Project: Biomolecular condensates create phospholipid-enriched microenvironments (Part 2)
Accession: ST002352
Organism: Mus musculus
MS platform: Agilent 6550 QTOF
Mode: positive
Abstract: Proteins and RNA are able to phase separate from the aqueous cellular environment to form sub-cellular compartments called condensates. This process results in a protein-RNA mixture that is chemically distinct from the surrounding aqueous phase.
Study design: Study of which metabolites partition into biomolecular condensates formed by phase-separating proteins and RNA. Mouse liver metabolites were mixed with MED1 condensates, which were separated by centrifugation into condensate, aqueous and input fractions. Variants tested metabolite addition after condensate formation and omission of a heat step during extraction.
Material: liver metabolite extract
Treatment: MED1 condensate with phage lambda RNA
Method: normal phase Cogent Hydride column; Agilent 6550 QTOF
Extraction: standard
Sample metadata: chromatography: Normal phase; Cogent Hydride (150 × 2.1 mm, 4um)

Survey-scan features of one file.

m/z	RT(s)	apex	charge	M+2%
430.4	558	2.6e4	-	-
416.3	558	2.6e4	-	-
196.1	558	2.5e4	-	-
358.3	558	2.4e4	-	-
444.4	558	2.2e4	-	-
390.2	558	2.2e4	-	-
344.2	558	2.2e4	-	-
372.3	558	2.1e4	-	-
404.3	558	2.1e4	-	-
386.3	558	2.1e4	-	-
444.3	558	2.0e4	-	-
330.2	558	2.0e4	-	-
418.3	558	1.9e4	-	-
332.2	558	1.9e4	-	-
458.3	558	1.8e4	-	-
372.3	558	1.8e4	-	-
432.3	558	1.8e4	-	-
188.1	558	1.8e4	-	-
458.4	558	1.7e4	-	-
414.4	558	1.7e4	-	-
446.3	558	1.6e4	-	-
472.4	558	1.6e4	-	-
446.3	558	1.5e4	-	-
428.3	558	1.4e4	-	-
318.2	558	1.3e4	-	-
460.4	558	1.2e4	-	-
402.3	559	2.7e4	-	-
430.3	559	2.3e4	-	-
374.3	559	2.1e4	-	-
647.1	559	2.1e4	-	-
145.1	559	2.0e4	-	-
414.3	559	1.9e4	-	-
316.2	559	1.7e4	-	-
418.3	559	1.7e4	-	-
460.3	559	1.5e4	-	-
274.1	559	1.5e4	-	-
400.3	559	1.4e4	-	-
227.2	560	1.7e4	-	-
149.0	560	1.4e4	-	-
241.2	561	2.1e4	-	-
703.0	564	1.7e4	-	-
452.1	565	2.4e4	-	-
190.1	566	3.4e4	-	-
818.2	566	2.0e4	-	-
643.1	568	1.8e4	-	-
271.2	568	1.6e4	-	-
701.0	569	1.7e4	-	-
415.2	570	1.6e4	-	-
269.2	571	2.4e4	-	-
213.2	571	2.2e4	-	-
222.1	571	1.8e4	-	-
283.3	571	1.7e4	-	-
299.3	572	2.1e4	-	-
271.2	572	1.8e4	-	-
241.2	573	2.8e4	-	-
262.1	573	2.0e4	-	-
654.3	573	1.6e4	-	-
306.1	573	1.6e4	-	-
333.1	574	3.2e4	-	-
255.2	574	2.7e4	-	-
251.0	574	2.5e4	-	-
147.1	574	2.4e4	-	-
285.2	574	2.1e4	-	-
313.3	574	2.1e4	-	-
364.1	574	1.8e4	-	-
268.1	574	1.7e4	-	-
297.3	574	1.7e4	-	-
274.1	574	1.6e4	-	-
176.1	575	3.3e4	-	-
61.0	575	2.0e4	-	-
342.0	575	1.8e4	-	-
279.1	576	3.4e4	-	-
121.1	576	2.6e4	-	-
222.1	576	2.0e4	-	-
134.1	577	3.1e4	-	-
146.1	581	3.1e4	-	-
104.1	581	2.6e4	-	-
313.1	588	2.7e4	-	-
89.1	592	2.3e4	-	-
131.1	594	2.4e4	-	-
318.3	596	2.1e4	-	-
205.1	597	2.2e4	-	-
641.1	597	2.2e4	-	-
176.1	598	2.8e4	-	-
340.1	607	3.4e4	-	-
703.6	607	3.1e4	-	-
318.2	609	1.8e4	-	-
504.3	609	1.8e4	-	-
332.2	609	1.8e4	-	-
131.1	610	3.4e4	-	-
306.1	612	3.1e4	-	-
261.1	612	1.9e4	-	-
262.2	613	2.8e4	-	-
240.1	616	2.7e4	-	-
173.1	617	3.3e4	-	-
351.2	617	3.0e4	-	-
497.3	635	2.9e4	-	-
174.1	635	2.6e4	-	-
329.1	636	2.8e4	-	-
129.1	636	2.4e4	-	-
